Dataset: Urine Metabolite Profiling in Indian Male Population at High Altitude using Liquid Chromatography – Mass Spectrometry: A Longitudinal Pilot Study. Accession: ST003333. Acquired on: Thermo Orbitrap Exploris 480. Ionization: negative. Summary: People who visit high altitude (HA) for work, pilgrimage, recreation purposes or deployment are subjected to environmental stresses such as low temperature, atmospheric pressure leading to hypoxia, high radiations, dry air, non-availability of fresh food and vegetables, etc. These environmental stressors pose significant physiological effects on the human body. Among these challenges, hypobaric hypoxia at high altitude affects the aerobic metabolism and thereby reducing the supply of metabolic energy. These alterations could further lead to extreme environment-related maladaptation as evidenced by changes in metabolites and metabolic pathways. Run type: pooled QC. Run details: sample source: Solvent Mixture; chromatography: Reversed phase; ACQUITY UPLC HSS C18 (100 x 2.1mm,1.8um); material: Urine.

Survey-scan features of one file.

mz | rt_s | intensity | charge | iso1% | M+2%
515.284 | 463 | 4.7e6 | 1 | 30 | -
493.242 | 463 | 3.9e6 | - | - | -
355.211 | 463 | 3.7e6 | - | - | -
759.414 | 463 | 3.6e6 | - | - | -
226.390 | 463 | 2.9e6 | - | - | -
299.149 | 463 | 2.9e6 | - | - | -
449.193 | 463 | 2.9e6 | - | - | -
395.115 | 463 | 2.0e6 | - | - | -
447.222 | 464 | 9.7e6 | 1 | 22 | -
302.142 | 464 | 8.0e6 | 1 | 15 | -
807.415 | 464 | 7.9e6 | - | - | -
367.211 | 464 | 7.5e6 | 1 | 29 | -
467.263 | 464 | 6.2e6 | - | - | -
376.178 | 464 | 4.9e6 | - | - | -
246.074 | 464 | 4.5e6 | - | - | -
751.388 | 464 | 3.3e6 | - | - | -
429.167 | 464 | 3.2e6 | - | - | -
739.388 | 464 | 3.0e6 | - | - | -
277.143 | 464 | 2.6e6 | - | - | -
785.393 | 464 | 2.6e6 | - | - | -
765.367 | 464 | 2.5e6 | - | - | -
312.181 | 464 | 2.1e6 | - | - | -
437.126 | 464 | 1.9e6 | - | - | -
297.170 | 465 | 1.1e7 | 1 | 18 | -
369.190 | 465 | 9.7e6 | 1 | 21 | 20
273.170 | 465 | 7.5e6 | - | - | -
299.185 | 465 | 7.1e6 | - | - | -
314.196 | 465 | 6.1e6 | - | - | -
469.242 | 465 | 6.0e6 | - | - | -
433.279 | 465 | 4.5e6 | 1 | 28 | -
483.222 | 465 | 4.3e6 | 1 | 23 | -
323.185 | 465 | 3.5e6 | - | - | -
181.123 | 465 | 3.2e6 | - | - | -
467.227 | 465 | 2.8e6 | - | - | -
462.974 | 466 | 9.8e6 | - | - | -
464.971 | 466 | 8.8e6 | - | - | -
332.153 | 466 | 7.6e6 | 1 | 21 | -
367.175 | 466 | 7.3e6 | - | - | -
396.183 | 466 | 6.8e6 | - | - | -
327.126 | 466 | 5.5e6 | - | - | -
